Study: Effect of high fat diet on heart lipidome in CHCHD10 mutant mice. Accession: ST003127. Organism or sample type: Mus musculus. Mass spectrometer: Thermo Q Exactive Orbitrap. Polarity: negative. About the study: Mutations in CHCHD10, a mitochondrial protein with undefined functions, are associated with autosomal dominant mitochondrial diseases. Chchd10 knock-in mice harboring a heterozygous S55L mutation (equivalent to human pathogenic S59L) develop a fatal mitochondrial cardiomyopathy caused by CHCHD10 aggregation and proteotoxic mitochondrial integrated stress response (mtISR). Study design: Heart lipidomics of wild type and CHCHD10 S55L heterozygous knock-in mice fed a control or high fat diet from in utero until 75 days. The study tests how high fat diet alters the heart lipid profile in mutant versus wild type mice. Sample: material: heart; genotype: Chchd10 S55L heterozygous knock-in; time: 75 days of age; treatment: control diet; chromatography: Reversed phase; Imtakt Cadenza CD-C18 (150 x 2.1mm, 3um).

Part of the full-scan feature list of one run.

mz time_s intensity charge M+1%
1507.0578 1131 1.1e5 - -
379.2681 1131 6.8e4 - -
1559.0853 1132 5.4e5 - -
850.5017 1132 3.8e5 - -
851.5079 1132 3.6e5 - -
864.5159 1132 2.6e5 - -
766.9822 1132 2.2e5 - -
1460.0704 1132 2.1e5 - -
902.5137 1132 2.0e5 - -
864.6127 1133 4.8e5 1 60
215.4673 1133 6.0e4 - -
215.4630 1133 4.7e4 - -
1526.1149 1135 3.3e5 1 119
1556.0631 1136 4.8e5 1 113
765.9802 1136 4.4e5 - -
866.6276 1136 4.1e5 - -
1233.7331 1136 3.9e5 - -
1544.0994 1136 3.8e5 - -
953.6215 1136 3.3e5 - -
953.4735 1136 2.9e5 - -
830.5473 1136 2.0e5 - -
216.2163 1136 1.7e5 - -
872.5760 1136 1.1e5 - -
216.2112 1136 1.0e5 - -
948.5945 1137 4.3e5 1 57
884.6253 1137 3.5e5 - -
870.5776 1137 3.5e5 - -
897.5961 1137 2.7e5 - -
767.1168 1137 2.5e5 - -
914.4733 1137 1.3e5 - -
283.2639 1137 8.8e4 - -
577.5494 1137 8.0e4 - -
877.5811 1138 5.1e5 - -
896.4976 1138 4.5e5 1 50
1563.1543 1138 1.9e5 - -
860.5458 1139 2.7e5 - -
867.6319 1139 2.1e5 - -
303.2326 1139 1.3e5 - -
214.4056 1139 5.8e4 - -
803.5752 1140 2.2e5 - -
871.5792 1140 1.2e5 - -
728.5587 1141 1.5e5 - -
1266.9833 1141 1.3e5 - -
202.4273 1141 6.0e4 - -
1540.1333 1143 3.4e5 1 93
772.5944 1143 3.3e5 1 61
886.5781 1143 2.8e5 - -
849.5842 1143 2.2e5 - -
1234.7396 1143 1.9e5 - -
214.1546 1143 1.3e5 - -
900.5899 1143 1.3e5 - -
758.5685 1143 9.3e4 - -
835.5827 1144 1.9e5 - -
858.5268 1144 1.7e5 - -
265.1478 1144 4.6e4 - -
1584.9368 1145 4.2e5 1 85
756.5532 1145 3.0e5 - -
775.5958 1145 2.0e5 - -
1533.0718 1145 1.9e5 - -
814.5959 1146 4.2e5 1 61
864.5749 1147 5.2e5 - -
1516.1355 1147 2.9e5 1 100
1566.1497 1147 2.1e5 1 114
894.6208 1147 2.1e5 - -
1460.0731 1147 1.6e5 - -
800.4964 1147 1.6e5 - -
930.4759 1147 1.4e5 - -
1492.0760 1147 1.3e5 - -
233.1544 1147 1.2e5 - -
872.4981 1148 5.3e5 1 46
929.6221 1148 3.8e5 1 51
827.5143 1148 3.8e5 - -
742.0041 1148 3.7e5 - -
279.2325 1148 1.8e5 - -
234.9778 1148 5.4e4 - -
271.0458 1148 5.3e4 - -
234.9729 1148 4.4e4 - -
743.0736 1149 4.6e5 1 51
567.5096 1149 1.5e5 - -
841.5221 1149 1.4e5 - -
235.8725 1149 1.1e5 - -
235.8667 1149 1.0e5 - -
574.4786 1151 3.2e5 - -
741.5267 1151 1.7e5 - -
934.5690 1151 7.0e4 - -
1587.1548 1151 6.9e4 - -
536.5035 1152 4.8e5 1 41
1558.9197 1152 3.0e5 1 84
1462.1227 1152 2.8e5 - -
929.4752 1152 2.3e5 - -
798.6079 1152 1.6e5 - -
473.2824 1152 1.6e5 - -
695.9945 1152 1.5e5 - -
573.4860 1153 4.1e5 - -
1548.0996 1153 3.9e5 1 78
1209.7348 1153 2.6e5 1 78
1531.1379 1153 1.8e5 - -
1464.1293 1153 1.3e5 - -
1526.0969 1154 5.3e5 1 94
840.5758 1154 4.1e5 1 81
